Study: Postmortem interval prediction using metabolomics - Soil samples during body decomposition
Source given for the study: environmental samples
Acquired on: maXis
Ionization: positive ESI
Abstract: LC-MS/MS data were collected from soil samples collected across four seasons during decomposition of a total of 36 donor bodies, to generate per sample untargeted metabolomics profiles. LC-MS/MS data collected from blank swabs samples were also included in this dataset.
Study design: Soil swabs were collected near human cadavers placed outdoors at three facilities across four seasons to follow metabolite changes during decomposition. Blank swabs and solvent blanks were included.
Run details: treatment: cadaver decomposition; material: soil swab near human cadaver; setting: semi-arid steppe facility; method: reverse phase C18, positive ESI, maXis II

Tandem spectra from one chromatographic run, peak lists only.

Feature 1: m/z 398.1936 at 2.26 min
- >20%: 352.1849 398.1927
- 5-20%: 196.0708 334.1689 353.1802
- <5%: 113.1476 142.1235 156.0687 185.1714 188.1060 195.1210 196.0996 197.1060 202.0789 225.1037 243.1392 255.1851 264.0638 299.1058 316.1599 317.1155 351.1615 352.1337 354.1838 357.1159 358.1600 370.2194 396.2738

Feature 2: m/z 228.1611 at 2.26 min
- >20%: 182.0877 182.1545 184.1355 192.1371 210.1462 211.1291 213.0948
- 5-20%: 94.0760 98.0559 99.0097 133.1000 138.1183 149.0388 149.0659 156.0978 164.1029 168.0993 169.1288 177.0722 186.1262 194.1198 198.0827 202.1237 209.1192 211.0963 211.1640 212.1389 214.1295

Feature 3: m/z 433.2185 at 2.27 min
- >20%: 93.0762 118.0845 149.0569 173.0638 187.0870 189.0761 219.1306 224.0782 226.1222 229.1130 230.1449 233.0838 250.0568 257.8244 261.1189 276.1199 286.1087 286.1543 289.0965 299.2147 301.1530 314.1800 328.2143 337.0912 371.1990 371.6906 417.1806 433.2221

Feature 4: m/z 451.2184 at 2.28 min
- >20%: 217.1191
- 5-20%: 207.1135 218.1175 451.2223
- <5%: 332.1557 433.1948

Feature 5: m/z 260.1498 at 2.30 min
- >20%: 146.0451 214.1422 260.1491
- 5-20%: 100.0378 242.1745 244.1493
- <5%: 84.0774 88.1066 105.0298 116.0936 128.0742 169.0631 180.1419 181.0725 194.0524 196.1348 196.1613 197.1078 197.1391 200.1380 208.0858 215.1644 223.1777 224.1652 224.1851 242.1343 243.1844 243.2056

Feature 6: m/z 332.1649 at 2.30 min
- >20%: 149.0609 156.0771 237.1241 253.1318 332.1681
- 5-20%: 105.0318 110.0743 136.0815 146.0460 149.0111 150.0671 201.1254 209.0611 217.1363 235.1169 238.1264 250.1458 265.1198 266.1281 286.1566 312.1928 314.1913 315.0517 330.1604 330.2489
- <5%: 89.0634 134.1019 240.1560

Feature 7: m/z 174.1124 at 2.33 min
- >20%: 128.1096 174.1141
- 5-20%: 127.0615 128.0318 132.1042 133.1023 150.0080 156.0732 156.1046

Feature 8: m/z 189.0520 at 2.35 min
- >20%: 189.0517
- 5-20%: 97.0637 130.1261 141.0968 144.1267 155.1064 170.0809 171.1250 171.1593 186.1258
- <5%: 170.1127

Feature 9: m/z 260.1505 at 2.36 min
- >20%: 105.0358 114.0884 116.0684 120.0787 121.0595 142.0768 146.0454 158.0969 170.0683 184.1344 187.1057 197.1268 198.1533 202.1334 213.9830 214.1527 214.1693 215.1382 223.1762 224.1553 231.1048 238.2245 241.0311 241.1826 242.1327 242.1726 243.1358 244.1176

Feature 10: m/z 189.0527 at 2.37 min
- >20%: 189.0555
- 5-20%: 93.0683 128.0965 143.0696 166.0909 170.1169 171.1092 171.1534 180.1133
- <5%: 135.0445 173.0652 183.9556

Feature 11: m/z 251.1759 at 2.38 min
- >20%: 251.1764
- 5-20%: 121.0668 138.0865 205.0213 234.1252 234.1562 241.0338
- <5%: 84.0787 86.0977 87.0942 87.1026 88.1095 121.0424 133.0686 137.0295 167.0670 181.1724 185.1651 187.1450 193.0731 197.0376 197.1107 215.0956 216.1430 223.0229 233.1185 234.0790 235.1377

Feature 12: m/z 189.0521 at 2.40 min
- >20%: 189.0521
- 5-20%: 96.0877 113.0611 134.0539 138.1273 163.0716 170.1197 171.0934 171.1561
- <5%: 110.9214

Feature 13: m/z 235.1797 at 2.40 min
- >20%: 105.0704 220.1466 235.1799
- 5-20%: 104.0664 107.0495 109.0605 133.1077 147.0479 166.1274 174.1142 175.0680 175.1197 179.0079 180.1095 186.1082 195.0404 207.1116 218.1513 219.1569
- <5%: 166.0855 202.1446 217.0969 222.2326

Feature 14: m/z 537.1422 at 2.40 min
- >20%: 241.0389 365.1359 371.0779
- 5-20%: 91.0546 169.1260 205.0160 207.1053 211.0801 223.0184 241.0071 242.0506 245.1261 274.2115 283.0129 306.1509 337.0949 338.1164 366.1404 367.1508 372.0741 373.0909 381.1332 389.0842 406.2255 449.1796 456.2178 535.2365 535.3157

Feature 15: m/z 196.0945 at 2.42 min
- >20%: 196.0939
- <5%: 93.0687 97.9823 105.0349 121.0441 121.0653 122.0395 122.0679 133.1141 139.0253 139.0915 139.1151 140.1338 165.1029 166.0806 177.9718 178.0890 179.1520 194.1211

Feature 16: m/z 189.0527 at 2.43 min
- >20%: 189.0517
- 5-20%: 95.0796 121.0697 124.0881 130.0594 130.0948 133.0516 134.0399 134.0592 155.1008 170.1566 171.0569 171.0829 176.9943 178.0412

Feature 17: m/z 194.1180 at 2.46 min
- >20%: 121.0670 138.0935 194.1171
- <5%: 91.0562 93.0747 103.1280 105.0336 120.0635 120.0817 122.0321 122.0724 131.0440 133.0251 136.1153 139.0948 140.1000 148.0713 149.0788 159.1063 166.0936 167.1404 167.1583 176.1398 177.0811 177.1113

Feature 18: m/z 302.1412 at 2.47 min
- >20%: 136.0722 302.1381
- 5-20%: 116.0734 143.0860 159.0896 165.0968 185.1264 186.1086 200.1402 203.0692 209.0482 225.0860 232.0300 239.0998 240.1680 242.1254 242.1687 243.1404 244.0931 254.1702 256.1116 265.0695 269.0932 284.1030 284.1521 284.1902 285.1224 285.2183

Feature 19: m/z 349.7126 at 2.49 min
- >20%: 116.0729 215.1402 253.1676 270.1980 341.2681
- 5-20%: 86.0906 105.0264 118.0860 170.0609 174.0959 183.1406 185.1077 207.1126 211.1485 216.1459 235.0804 235.1122 253.1133 254.1759 270.1545 271.2098 282.1833 284.1456 290.1058 309.2246 330.1740 348.2036 349.7179

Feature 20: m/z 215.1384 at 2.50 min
- >20%: 215.1402
- 5-20%: 95.0855 168.1429 198.1539 198.1917
- <5%: 91.0558 98.0909 100.0440 101.0927 102.0478 113.0980 114.0436 119.0782 127.1202 134.0603 138.0462 138.1087 146.0453 147.1610 154.0948 154.1224 155.0950 169.1448 181.0875 188.1434 199.0661 209.1251 212.1667

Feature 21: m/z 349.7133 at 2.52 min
- >20%: 86.1037 95.0070 100.0695 116.0329 116.0654 149.0630 151.0967 159.0707 159.0907 170.0606 171.0654 173.1263 177.0960 181.1026 189.0890 198.1268 207.1116 211.1336 215.0891 217.1518 224.1888 235.1196 253.1650 291.0656 304.1926 312.1389 314.1373 348.1877

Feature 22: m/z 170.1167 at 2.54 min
- >20%: 95.0644 107.0935 112.0860 141.1223 170.1201
- 5-20%: 113.9616 123.0857 127.1100 136.0604 146.0058

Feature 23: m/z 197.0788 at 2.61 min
- >20%: 197.0800
- 5-20%: 166.0515
- <5%: 91.0332 106.0384 111.0788 141.0410 151.0964 155.0643 156.1100 161.1300 168.1410 177.1763 178.1112 178.1448 179.0560 179.0965 181.0860

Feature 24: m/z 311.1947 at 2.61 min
- >20%: 311.1924
- 5-20%: 98.0636 110.0653 122.0899 123.0523 136.0806 137.0476 153.1370 160.0625 165.1380 185.1237 188.1899 193.1282 209.1095 211.1429 234.1119 236.1830 257.1385 262.1410 264.1847 270.0646 273.1130 278.1383 280.1542 292.1572 293.1679 294.1761 309.1778

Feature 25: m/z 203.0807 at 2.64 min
- >20%: 143.1061 157.0788 186.0708 203.0817
- 5-20%: 143.0346 144.1154 158.0773 160.1080 172.1437 175.0285 175.0701 185.0703 185.1245 186.0986 187.0758 188.0648 197.8629
- <5%: 146.0081 185.1464 187.0271

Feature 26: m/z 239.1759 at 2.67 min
- >20%: 221.1612 239.1757
- 5-20%: 162.0848 162.1321 165.0879 186.1146 193.1766 195.1943 210.0679 220.1350 222.1282
- <5%: 86.0752 93.0639 108.0649 116.1135 133.0911 136.0900 148.1170 156.0801 163.0732 164.0983 168.1160 193.1192 193.1568 197.0153 205.1233 220.1840 222.1653

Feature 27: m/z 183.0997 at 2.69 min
- >20%: 183.0963
- 5-20%: 119.0832 137.1008 157.0850 160.9789
- <5%: 99.0463 107.0827 113.9583 141.0683 142.8822 156.0807 159.9751 167.1047 168.0253 177.9486 180.0116

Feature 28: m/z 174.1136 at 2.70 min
- >20%: 105.0757 138.0959 141.1488 156.1017 174.1156
- 5-20%: 92.0559 114.1339 138.9661 150.0134 171.9758 172.1860
- <5%: 141.1096

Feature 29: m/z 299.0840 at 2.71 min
- >20%: 255.0980 299.0837
- 5-20%: 256.0969 297.1728
- <5%: 97.0674 99.0107 105.0707 112.0681 114.0588 115.0535 130.0554 136.0761 139.0932 184.1537 200.0979 211.1065 213.0489 214.0549 222.1100 255.0503 257.0849 261.1609 279.1737 279.2108 281.1121 281.2087 282.1839 297.0470

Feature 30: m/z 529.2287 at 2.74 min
- >20%: 120.0805 166.0782 182.0866 249.1204 253.1184 277.1135 526.2191 526.2960 527.2729 527.3108 529.2360
- 5-20%: 86.0982 116.0512 129.1068 163.0759 189.0801 211.1390 237.1228 239.1095 244.1171 250.1143 260.1053 304.1454 364.1570 430.6671 510.1832 526.1473 527.2244

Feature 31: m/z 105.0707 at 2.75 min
- >20%: 105.0695
- 5-20%: 103.0549

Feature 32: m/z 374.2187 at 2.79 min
- >20%: 188.0911 328.2122 374.2171
- 5-20%: 142.0859 149.0567 160.0952 171.1152 188.1293 189.0957 280.1669 305.1767 329.2157 342.1450 372.2656
- <5%: 99.0475 147.1088 189.1214 210.1011 211.1018 243.1150 245.1146 251.0611 261.1811 282.1859 283.2148 336.1283 355.2206 372.1635

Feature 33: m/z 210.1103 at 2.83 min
- >20%: 210.1086
- 5-20%: 105.0323 167.1057 179.0886
- <5%: 93.0738 95.0368 97.1007 99.0794 119.0887 123.0371 123.0766 125.0670 125.0914 135.1102 147.0480 149.0183 149.0558 159.1385 165.0916 171.1188 175.0998 183.1274 192.1594 193.0472 193.1306 195.0760 197.1891 206.1256

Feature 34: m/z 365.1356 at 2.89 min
- >20%: 137.0460 347.1718 365.1358
- <5%: 123.1213 137.0212 149.0570 166.0899 171.1077 205.0232 208.1407 211.1221 211.1456 226.1762 232.1107 235.1038 272.0651 280.1509 292.1537 293.2174 295.2502 345.1168 347.1103 348.1806 362.7105 363.1489 363.1710 363.2586 363.2985

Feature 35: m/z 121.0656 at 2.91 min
- >20%: 121.0623
- 5-20%: 93.0726 103.0594 105.0677

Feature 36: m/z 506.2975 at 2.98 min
- >20%: 185.1672 213.1542 267.1609 294.1496 341.2216 506.2941
- 5-20%: 166.0832 167.0792 172.1251 182.0812 184.1341 201.1938 211.1743 237.1233 270.1746 295.1447 301.0620 324.1478 337.1109 338.1159 342.2037 407.2227 473.2620 503.3079 504.1651 504.2155 504.2656 504.3072

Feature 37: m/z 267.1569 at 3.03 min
- >20%: 267.1560
- 5-20%: 99.0352 112.0818 119.0879 121.0621 134.0944 138.0114 147.1127 169.1010 177.1164 180.0993 185.0067 187.1308 209.1237 209.1472 210.8056 215.0832 223.1749 235.1773 237.1228 248.1297 248.1838 249.1585 250.0501 250.1563 251.0983 251.1849 265.1935

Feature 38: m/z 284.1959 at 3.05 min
- >20%: 284.1951
- 5-20%: 95.0844 149.1339 158.1145 167.0516 195.0829 198.1055 206.1598 234.1655 252.1768 261.0456 261.1135 266.0868 266.2570 267.2031 282.1034 282.1743 282.2114
- <5%: 114.0661 157.1157 165.1102 168.1579 192.1166 224.1663 231.2023 247.1310 265.2448 267.1659

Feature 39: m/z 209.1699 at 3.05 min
- >20%: 83.0810 91.0417 97.0617 98.1006 99.0441 103.1225 109.0536 111.0796 114.0884 115.0636 121.0484 121.0682 123.1008 127.1105 131.1179 138.0584 149.0571 151.1160 162.9999 165.0173 171.0851 173.1175 183.1870 187.1348 189.1077 191.1651 192.1276 196.1694

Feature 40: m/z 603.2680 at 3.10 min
- >20%: 263.0778 415.1641
- 5-20%: 227.0614 245.0692 416.1664 433.1748
- <5%: 209.0505 417.1757

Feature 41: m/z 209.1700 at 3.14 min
- >20%: 97.0711 97.1038 98.1011 107.0504 114.0944 115.0956 115.1128 121.0598 123.1141 125.0958 131.1193 152.1180 155.1104 173.1015 173.1202 187.1363 196.1742 199.1840
- 5-20%: 105.0312 109.0798 109.1032 111.0467 119.0821 134.1071 137.0795 139.1098 164.1196 193.0809

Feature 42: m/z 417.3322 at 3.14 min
- >20%: 417.3308
- 5-20%: 89.0395 89.1090 114.0934 211.1353 268.1963 293.2137 311.2196 346.2583 398.2614 399.3263 415.3071
- <5%: 100.0741 106.0679 149.0569 173.1187 189.1196 193.1261 209.0986 230.1358 231.1572 285.2217 291.1946 294.2115 301.0942 399.2919 415.1634 415.2403

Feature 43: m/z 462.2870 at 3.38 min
- >20%: 150.0592 462.2851
- 5-20%: 104.0528 133.0342 137.0484 151.0615 189.1124 460.2563 460.2980
- <5%: 147.1130 233.0858 277.2178 307.1950 311.2239 443.2567 459.3352

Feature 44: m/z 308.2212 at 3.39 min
- >20%: 308.2235
- 5-20%: 272.1964 290.2078 291.1892
- <5%: 105.0670 111.0372 121.0646 164.0954 175.1207 188.1422 189.1213 190.1064 195.1336 216.1447 221.1046 223.1364 225.1659 234.1561 248.1570 249.1309 253.1401 273.1898 277.1876 289.1773 292.1529 292.1992 293.2244 306.2071

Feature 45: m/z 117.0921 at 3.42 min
- >20%: 117.0906
- 5-20%: 89.0617
- <5%: 75.0394 84.0827 99.0834

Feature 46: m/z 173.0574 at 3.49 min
- >20%: 95.0838 173.0603
- 5-20%: 89.0236 91.0557 93.0751 109.0998 113.0904 137.0950 152.0936 155.0993
- <5%: 99.0739 104.8590 107.0850 119.0825 130.0685 150.0155 154.1232

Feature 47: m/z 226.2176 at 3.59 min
- >20%: 207.1412 226.2145
- 5-20%: 93.0723 105.0526 109.0637 126.0912 130.0888 141.0924 142.1213 161.1358 167.0811 170.1518 171.1229 183.1848 184.9890 198.1826 205.1214 217.1174
- <5%: 179.0688 207.0815

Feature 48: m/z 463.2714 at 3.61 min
- >20%: 133.0287 179.1419 189.1107 277.2166 295.2264 420.2841
- 5-20%: 97.1003 99.0801 105.0378 110.0713 125.0961 137.0495 151.0430 151.1137 156.0770 161.1219 171.0975 172.1361 190.1121 206.1530 259.2002 278.1823 278.2235 293.2123 296.2296 446.2921 461.2484 461.2921

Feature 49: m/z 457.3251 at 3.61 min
- >20%: 131.1158 132.1000 193.1198 211.1303 238.1650 271.1946 273.1797 275.2009 276.2005 291.1911 293.2002 295.2244 301.2135 311.2166 330.2028 440.2833 441.3334 455.2754 455.3289 457.3316
- 5-20%: 139.1065 163.0992 173.1120 200.1589 240.1914 340.2039 428.2329 437.2924

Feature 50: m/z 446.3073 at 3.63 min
- >20%: 160.0956 230.1726 444.2946 446.3083
- 5-20%: 184.1676 260.1846 275.1968 295.2201 302.1707 302.1998 311.2242 314.1942 428.3047
- <5%: 118.0845 161.0996 179.1416 212.1712 231.1810 232.1660 242.1789 261.1806 291.1811 293.2104 332.1639 332.2126 426.2741 429.3110 430.2817

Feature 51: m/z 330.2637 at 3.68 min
- >20%: 173.1190 328.2534 330.2627
- 5-20%: 109.0814 128.1462 131.0834 135.1153 149.0572 155.1040 172.1329 181.1224 184.1224 195.1030 195.1376 198.1476 213.1409 214.1460 216.1626 275.1956 277.2178 284.2488 293.2204 295.2316 296.2289 310.2321 311.2262 312.2544 314.2081
